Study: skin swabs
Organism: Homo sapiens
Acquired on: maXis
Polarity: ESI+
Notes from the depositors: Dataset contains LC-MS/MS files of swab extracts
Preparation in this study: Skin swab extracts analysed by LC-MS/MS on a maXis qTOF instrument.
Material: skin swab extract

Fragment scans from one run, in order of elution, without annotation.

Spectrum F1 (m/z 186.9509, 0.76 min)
Big peaks [> 33 %]: 100.9652, 117.9337, 145.9266 | Mid-size peaks [8–33 %]: 89.9360, 96.9624, 97.9799, 101.9377, 101.9617, 114.9723, 124.9543, 125.9688, 129.9417, 141.9510, 145.9492, 146.9556, 154.9568, 163.9378, 163.9603, 163.9836, 181.9438 | Small peaks [≤ 8 %]: 164.9881

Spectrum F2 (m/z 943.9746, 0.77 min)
Big peaks [> 33 %]: 943.9831 | Mid-size peaks [8–33 %]: 321.0347, 323.2801, 479.7106, 537.9206, 544.7730, 709.4159, 738.3304, 884.9117 | Small peaks [≤ 8 %]: 908.6703

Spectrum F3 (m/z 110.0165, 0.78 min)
Big peaks [> 33 %]: 98.5116 | Mid-size peaks [8–33 %]: 77.9918, 89.5048, 110.0193 | Small peaks [≤ 8 %]: 94.1449, 97.5140, 100.3678

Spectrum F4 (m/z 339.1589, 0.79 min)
Big peaks [> 33 %]: 175.1180 | Mid-size peaks [8–33 %]: 207.0839, 255.0964, 257.2449, 300.2521 | Small peaks [≤ 8 %]: 261.1162

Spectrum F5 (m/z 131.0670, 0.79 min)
Big peaks [> 33 %]: 113.0608, 113.9651, 131.0684 | Mid-size peaks [8–33 %]: 85.0639, 95.0484

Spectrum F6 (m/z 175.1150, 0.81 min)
Big peaks [> 33 %]: 175.1169 | Mid-size peaks [8–33 %]: 117.0698, 132.0487, 157.9984

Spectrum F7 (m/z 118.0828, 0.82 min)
Big peaks [> 33 %]: 118.0844 | Mid-size peaks [8–33 %]: 117.0717, 118.1121 | Small peaks [≤ 8 %]: 118.1389

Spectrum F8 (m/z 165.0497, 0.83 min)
Big peaks [> 33 %]: 165.0511 | Mid-size peaks [8–33 %]: 120.0810, 137.0561, 148.0861

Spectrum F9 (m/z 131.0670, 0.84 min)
Big peaks [> 33 %]: 113.0565 | Mid-size peaks [8–33 %]: 131.0707

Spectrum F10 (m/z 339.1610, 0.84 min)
Big peaks [> 33 %]: 175.1178 | Mid-size peaks [8–33 %]: 116.0808, 131.1230, 234.1496, 323.2941

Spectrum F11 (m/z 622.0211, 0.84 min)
Big peaks [> 33 %]: 622.0280 | Mid-size peaks [8–33 %]: 539.9920 | Small peaks [≤ 8 %]: 165.0212, 228.1190, 261.1430, 269.9399, 290.9242, 297.0033, 311.9479, 327.9685, 351.9569, 352.9390, 353.9559, 393.9802, 431.0358, 433.9752, 447.0317, 455.9861, 459.0787, 533.0433, 558.0127, 576.7451

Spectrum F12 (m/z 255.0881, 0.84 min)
Big peaks [> 33 %]: 127.1130, 213.9359, 237.2172, 239.1474

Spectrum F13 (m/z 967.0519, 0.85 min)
Big peaks [> 33 %]: 922.0129 | Mid-size peaks [8–33 %]: 789.9919, 923.0126 | Small peaks [≤ 8 %]: 255.0920, 259.9226, 299.9489, 321.9266, 341.9350, 342.9181, 453.9468, 545.9572, 565.9622, 566.0073, 676.0085, 677.9713, 769.9751, 788.2991, 791.0084, 847.8978, 921.8764, 922.1929, 924.0126

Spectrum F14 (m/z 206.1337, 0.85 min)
Big peaks [> 33 %]: 76.0737, 145.9264, 146.9333, 163.9424, 164.0464, 165.0624, 170.1161, 188.1256, 204.1199 | Mid-size peaks [8–33 %]: 186.9571

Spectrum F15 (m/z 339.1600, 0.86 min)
Big peaks [> 33 %]: 175.1167 | Mid-size peaks [8–33 %]: 130.0815, 158.0955, 176.1216, 195.0032, 199.9689, 213.0232, 247.0720, 277.1826, 321.9721, 337.1428, 339.1610 | Small peaks [≤ 8 %]: 284.8636

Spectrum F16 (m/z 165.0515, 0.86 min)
Big peaks [> 33 %]: 165.0531 | Mid-size peaks [8–33 %]: 147.0042, 153.0198

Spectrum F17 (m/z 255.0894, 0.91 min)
Big peaks [> 33 %]: 255.0920 | Mid-size peaks [8–33 %]: 85.1016, 194.0715, 212.9470, 223.0494, 233.0406, 238.2349, 251.0449 | Small peaks [≤ 8 %]: 181.1582, 206.8749, 239.1432

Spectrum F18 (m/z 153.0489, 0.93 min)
Big peaks [> 33 %]: 153.0524 | Mid-size peaks [8–33 %]: 153.0984 | Small peaks [≤ 8 %]: 153.1778, 153.5477

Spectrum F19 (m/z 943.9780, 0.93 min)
Big peaks [> 33 %]: 175.1210, 544.9426, 943.9789 | Mid-size peaks [8–33 %]: 196.0525, 228.1182, 430.9523, 664.7025, 680.9084, 704.7910, 736.5284, 852.6570, 876.8109 | Small peaks [≤ 8 %]: 795.9842

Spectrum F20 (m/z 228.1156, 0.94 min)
Big peaks [> 33 %]: 228.1181 | Mid-size peaks [8–33 %]: 142.9651, 175.1159, 204.9663, 226.1147 | Small peaks [≤ 8 %]: 145.1430, 209.9959

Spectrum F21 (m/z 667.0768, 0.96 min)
Big peaks [> 33 %]: 622.0315 | Mid-size peaks [8–33 %]: 413.9796, 476.4157, 558.0129, 620.4449, 623.0324 | Small peaks [≤ 8 %]: 214.9881, 227.9269, 241.1380, 280.0056, 280.8470, 310.9220, 350.0190, 353.9566, 366.1678, 373.9579, 404.8231, 420.7363, 466.9834, 476.9951, 539.9960, 541.0217

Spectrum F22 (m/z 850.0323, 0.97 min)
Big peaks [> 33 %]: 808.0002 | Mid-size peaks [8–33 %]: 175.1209, 317.9348, 348.9666, 384.8107, 415.9294, 462.9933, 482.7258, 532.9099, 537.7569, 543.9687, 544.9731, 635.8749, 650.9097, 675.8815, 692.0225, 697.8229, 790.9611, 808.9840, 810.0019, 827.5129 | Small peaks [≤ 8 %]: 237.0694

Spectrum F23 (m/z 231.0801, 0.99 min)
Big peaks [> 33 %]: 231.0830 | Mid-size peaks [8–33 %]: 86.0921, 136.0843, 142.9731, 168.9782, 186.1085, 188.1152 | Small peaks [≤ 8 %]: 94.0910, 190.9650

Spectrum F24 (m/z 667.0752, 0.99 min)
Big peaks [> 33 %]: 622.0311 | Mid-size peaks [8–33 %]: 272.9999, 322.0873, 333.0214, 455.9852, 475.9970, 539.9991, 623.0409 | Small peaks [≤ 8 %]: 166.9247, 267.9450, 361.2682, 373.9663, 436.7643, 459.0953, 485.0188, 543.8543, 578.8195, 624.0286, 624.0551, 664.7734

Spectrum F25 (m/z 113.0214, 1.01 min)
Big peaks [> 33 %]: 113.0228 | Mid-size peaks [8–33 %]: 95.0143

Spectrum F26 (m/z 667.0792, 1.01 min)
Big peaks [> 33 %]: 622.0287 | Mid-size peaks [8–33 %]: 314.9557, 352.0568, 556.8930, 557.9886, 622.0862, 623.0223 | Small peaks [≤ 8 %]: 268.9940, 286.1030, 339.1596, 352.9219, 413.9797, 421.8572, 431.0977, 442.0705, 477.9211, 614.3510

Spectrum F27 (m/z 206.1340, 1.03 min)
Big peaks [> 33 %]: 188.0694, 206.1370 | Mid-size peaks [8–33 %]: 76.0760, 131.0896, 142.1201, 146.0546 | Small peaks [≤ 8 %]: 102.0517, 118.9383, 128.9491, 130.0654, 144.0775, 159.0866, 160.0939, 165.1629, 166.0799, 170.1113, 188.1261, 189.0737

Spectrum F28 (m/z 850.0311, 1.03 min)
Big peaks [> 33 %]: 808.0045, 850.0378 | Mid-size peaks [8–33 %]: 225.9282, 229.1193, 230.1275, 248.0110, 261.9564, 319.9324, 339.1693, 543.9684, 582.8762, 583.9678, 642.9007, 675.9714, 684.6091, 692.6387, 695.9807, 704.9175, 748.3292, 806.8265, 808.9760, 810.0145

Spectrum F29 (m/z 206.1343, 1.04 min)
Big peaks [> 33 %]: 188.0682, 206.1371 | Mid-size peaks [8–33 %]: 144.0848, 188.1126, 189.0685 | Small peaks [≤ 8 %]: 76.0740, 113.0606, 118.0629, 132.0842, 146.0589, 146.9289, 159.0909, 165.0959, 170.0574, 170.1167, 172.0369, 186.9617

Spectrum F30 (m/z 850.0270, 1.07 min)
Big peaks [> 33 %]: 807.9869, 809.0063 | Mid-size peaks [8–33 %]: 228.1261, 317.9229, 353.0096, 359.9620, 471.9535, 543.9515, 584.9845, 635.9731, 656.9681, 657.6212, 675.9770, 676.9706, 745.7757, 790.9930, 812.1111, 816.8230, 844.1301 | Small peaks [≤ 8 %]: 547.8156, 549.3602, 563.9482

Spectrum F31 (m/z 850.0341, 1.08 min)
Big peaks [> 33 %]: 808.0043 | Mid-size peaks [8–33 %]: 276.8975, 319.9339, 430.9825, 453.1395, 472.9809, 511.7063, 513.8956, 542.9066, 584.9682, 631.9350, 634.7026, 675.9827, 697.9868, 754.8572, 789.9843, 795.6287, 808.9965, 839.7415 | Small peaks [≤ 8 %]: 504.9647, 635.9427, 821.6849

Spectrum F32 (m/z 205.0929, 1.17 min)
Big peaks [> 33 %]: 146.0583, 188.0705, 205.0930 | Mid-size peaks [8–33 %]: 159.0916 | Small peaks [≤ 8 %]: 96.0765, 102.0536, 118.0614, 142.0602, 144.0847, 147.0599, 160.9576, 170.0607, 170.1202, 178.9536, 186.1068, 189.0744

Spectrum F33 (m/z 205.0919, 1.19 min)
Big peaks [> 33 %]: 188.0691 | Mid-size peaks [8–33 %]: 144.0926, 146.0581, 170.0568, 188.1263, 189.0778 | Small peaks [≤ 8 %]: 76.0757, 132.0773, 170.1171, 174.1125, 181.9489, 188.0279

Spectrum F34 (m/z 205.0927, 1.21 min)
Big peaks [> 33 %]: 188.0686, 189.0719, 205.0961 | Mid-size peaks [8–33 %]: 101.9489, 102.0525, 121.0373, 132.0760, 146.0555, 152.9515, 159.0668, 160.0951, 170.1012, 186.1040, 186.9512, 187.1120 | Small peaks [≤ 8 %]: 119.0653, 144.0718, 188.1237, 188.7757

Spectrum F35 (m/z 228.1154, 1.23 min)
Big peaks [> 33 %]: 228.1164 | Mid-size peaks [8–33 %]: 101.9392, 116.0676, 118.0917, 130.0079, 167.0662, 167.1091, 183.1108, 186.9495 | Small peaks [≤ 8 %]: 145.9463, 174.9893, 183.7952, 210.0764

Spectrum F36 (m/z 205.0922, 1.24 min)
Big peaks [> 33 %]: 188.0685 | Mid-size peaks [8–33 %]: 146.0574, 189.0726 | Small peaks [≤ 8 %]: 118.0639, 144.0794, 147.0647, 159.0880, 159.9676, 160.0960, 170.0620, 170.1115, 187.1473, 188.1247, 205.0947

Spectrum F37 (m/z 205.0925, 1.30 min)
Big peaks [> 33 %]: 188.0683 | Mid-size peaks [8–33 %]: 146.0560, 189.0778, 205.0960 | Small peaks [≤ 8 %]: 101.9385, 118.0577, 119.0665, 132.0748, 144.0813, 145.0835, 147.0653, 170.0612, 171.0598, 188.1243, 191.1774

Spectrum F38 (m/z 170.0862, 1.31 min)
Big peaks [> 33 %]: 165.0527 | Mid-size peaks [8–33 %]: 97.0730, 130.0954, 135.0447, 166.0573

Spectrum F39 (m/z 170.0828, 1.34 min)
Big peaks [> 33 %]: 165.0522 | Mid-size peaks [8–33 %]: 95.0824, 135.0430, 137.0575 | Small peaks [≤ 8 %]: 118.0718, 130.0960, 152.9538

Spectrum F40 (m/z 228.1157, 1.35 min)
Big peaks [> 33 %]: 228.1185 | Mid-size peaks [8–33 %]: 117.9337, 163.9359, 204.9616

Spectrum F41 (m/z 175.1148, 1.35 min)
Big peaks [> 33 %]: 175.1172 | Mid-size peaks [8–33 %]: 106.9917, 116.0656, 130.0944, 156.0999, 158.0933

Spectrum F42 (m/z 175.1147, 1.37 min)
Big peaks [> 33 %]: 175.1179 | Mid-size peaks [8–33 %]: 116.0688, 130.0976, 143.0353 | Small peaks [≤ 8 %]: 75.0525, 113.0709, 117.0757, 151.9309, 156.0568, 158.0888

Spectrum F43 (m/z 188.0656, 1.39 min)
Big peaks [> 33 %]: 188.0663 | Mid-size peaks [8–33 %]: 91.0505, 144.0456, 144.0763, 146.0578, 147.0690, 170.0597 | Small peaks [≤ 8 %]: 145.0747

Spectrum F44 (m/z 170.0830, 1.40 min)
Big peaks [> 33 %]: 165.0521 | Mid-size peaks [8–33 %]: 116.0708 | Small peaks [≤ 8 %]: 113.0871, 130.0945, 135.0397, 135.1132, 162.8649, 166.0492, 166.1273

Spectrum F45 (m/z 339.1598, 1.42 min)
Big peaks [> 33 %]: 175.1192 | Small peaks [≤ 8 %]: 116.0677, 157.1004, 158.0885, 171.0578, 175.1531, 205.0921, 214.9640, 226.1232, 235.1088, 248.0703, 252.1012, 279.2392, 337.1044

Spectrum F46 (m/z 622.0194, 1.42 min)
Big peaks [> 33 %]: 622.0255 | Mid-size peaks [8–33 %]: 415.9766, 477.9884, 540.0072 | Small peaks [≤ 8 %]: 141.0473, 224.9875, 227.0761, 227.9173, 228.9135, 250.9130, 275.1706, 311.9536, 337.0970, 349.9598, 351.9524, 352.9924, 395.9771, 411.9749, 414.9761, 428.9838, 469.9294, 528.1257

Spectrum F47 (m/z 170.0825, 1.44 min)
Big peaks [> 33 %]: 165.0530, 166.0570 | Mid-size peaks [8–33 %]: 112.0860, 135.0475, 137.0581 | Small peaks [≤ 8 %]: 140.0820, 166.0130

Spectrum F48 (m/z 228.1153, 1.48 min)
Big peaks [> 33 %]: 116.0700, 183.1108 | Mid-size peaks [8–33 %]: 118.0842, 141.9562, 153.1352, 159.9662, 187.9202, 211.1005

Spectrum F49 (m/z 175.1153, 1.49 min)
Big peaks [> 33 %]: 175.1178 | Mid-size peaks [8–33 %]: 106.9865, 116.9764, 157.9997 | Small peaks [≤ 8 %]: 90.8973, 96.9587, 129.1195, 145.0619

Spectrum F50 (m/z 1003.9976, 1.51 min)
Big peaks [> 33 %]: 943.9865 | Mid-size peaks [8–33 %]: 235.0567, 478.8761, 703.9473, 755.1248, 763.6141, 771.9280, 774.6165, 777.8359, 818.5995, 944.1106, 944.9949, 945.5881 | Small peaks [≤ 8 %]: 126.9834, 945.9938

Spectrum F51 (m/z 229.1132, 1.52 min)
Big peaks [> 33 %]: 170.9965, 183.1093, 186.9643, 187.9852, 229.1141 | Mid-size peaks [8–33 %]: 116.0661, 169.0865, 204.9658

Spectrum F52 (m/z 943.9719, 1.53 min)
Big peaks [> 33 %]: 196.0876, 602.4207, 643.0176, 758.9463, 791.8709, 799.0402, 832.7726, 834.6171, 854.7999 | Mid-size peaks [8–33 %]: 559.2069

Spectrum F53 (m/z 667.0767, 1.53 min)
Big peaks [> 33 %]: 622.0278, 623.0333 | Mid-size peaks [8–33 %]: 263.9417, 272.9384, 331.9448, 353.9560, 457.9358, 624.0381 | Small peaks [≤ 8 %]: 285.9413, 287.9455, 294.9254, 311.9659, 454.9721, 460.8070, 475.9923, 480.7402, 515.0840, 539.9832, 626.3839, 633.6711

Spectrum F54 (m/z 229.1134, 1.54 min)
Big peaks [> 33 %]: 97.9650, 116.0662, 119.0899, 136.0015, 163.9405, 183.1081, 186.9536 | Mid-size peaks [8–33 %]: 162.0428, 204.9685, 210.0025

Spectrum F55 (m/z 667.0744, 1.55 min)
Big peaks [> 33 %]: 622.0322 | Mid-size peaks [8–33 %]: 228.1213, 228.9794, 235.1320, 287.0086, 333.7393, 352.9458, 539.9984, 622.0994, 623.0474 | Small peaks [≤ 8 %]: 206.9699, 227.9287, 228.9073, 230.9235, 288.9227, 411.9792, 413.9896, 476.0049, 586.8428, 623.1558, 624.0261, 624.0667

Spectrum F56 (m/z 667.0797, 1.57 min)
Big peaks [> 33 %]: 622.0270 | Mid-size peaks [8–33 %]: 371.9518, 393.9652, 539.9922, 623.0333 | Small peaks [≤ 8 %]: 249.0213, 250.9722, 290.9316, 461.8359, 477.9878, 532.1187, 621.2657, 621.9249, 622.1127, 622.2202, 639.5959

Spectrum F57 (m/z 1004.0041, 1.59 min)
Big peaks [> 33 %]: 943.9881 | Mid-size peaks [8–33 %]: 228.1158, 298.2059, 520.1886, 718.0437, 853.3973, 871.8502, 886.7593, 905.2946, 945.0113 | Small peaks [≤ 8 %]: 643.8329, 864.2955, 945.9824

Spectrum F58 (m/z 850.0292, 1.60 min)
Big peaks [> 33 %]: 807.9988 | Mid-size peaks [8–33 %]: 153.0473, 170.0806, 196.0966, 205.0895, 209.0704, 228.1198, 262.0958, 319.9262, 365.0449, 559.9111, 584.0070, 615.0123, 750.7571, 810.0035 | Small peaks [≤ 8 %]: 445.0444, 768.4612

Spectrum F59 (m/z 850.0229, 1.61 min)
Big peaks [> 33 %]: 246.0171, 329.3212, 669.2751, 675.9736, 808.0010 | Mid-size peaks [8–33 %]: 212.9146, 228.1133, 268.9207, 300.8358, 330.9592, 388.1288, 417.9699, 431.9405, 543.9554, 552.8160, 561.9365, 655.9624, 670.1160, 695.9760, 801.6138, 807.9237, 850.0262

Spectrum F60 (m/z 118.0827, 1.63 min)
Big peaks [> 33 %]: 118.0854 | Mid-size peaks [8–33 %]: 91.0519

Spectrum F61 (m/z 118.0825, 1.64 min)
Big peaks [> 33 %]: 118.0847 | Mid-size peaks [8–33 %]: 90.9768

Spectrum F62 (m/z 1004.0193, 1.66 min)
Big peaks [> 33 %]: 944.0029 | Mid-size peaks [8–33 %]: 243.0753, 479.9109, 521.2497, 628.6635, 639.9273, 654.7991, 798.6308, 813.8424, 820.8728, 904.7570, 906.4668, 943.9455, 944.9860 | Small peaks [≤ 8 %]: 726.8163

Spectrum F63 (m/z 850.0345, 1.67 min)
Big peaks [> 33 %]: 551.9220, 574.0157, 614.7389, 808.0056, 850.0320 | Mid-size peaks [8–33 %]: 138.9025, 183.0054, 228.1206, 276.9672, 307.9825, 451.9484, 469.9623, 589.0405, 618.9332, 650.6115, 675.9900, 681.7125, 697.0109, 772.9724, 809.0154, 809.9974, 847.2937
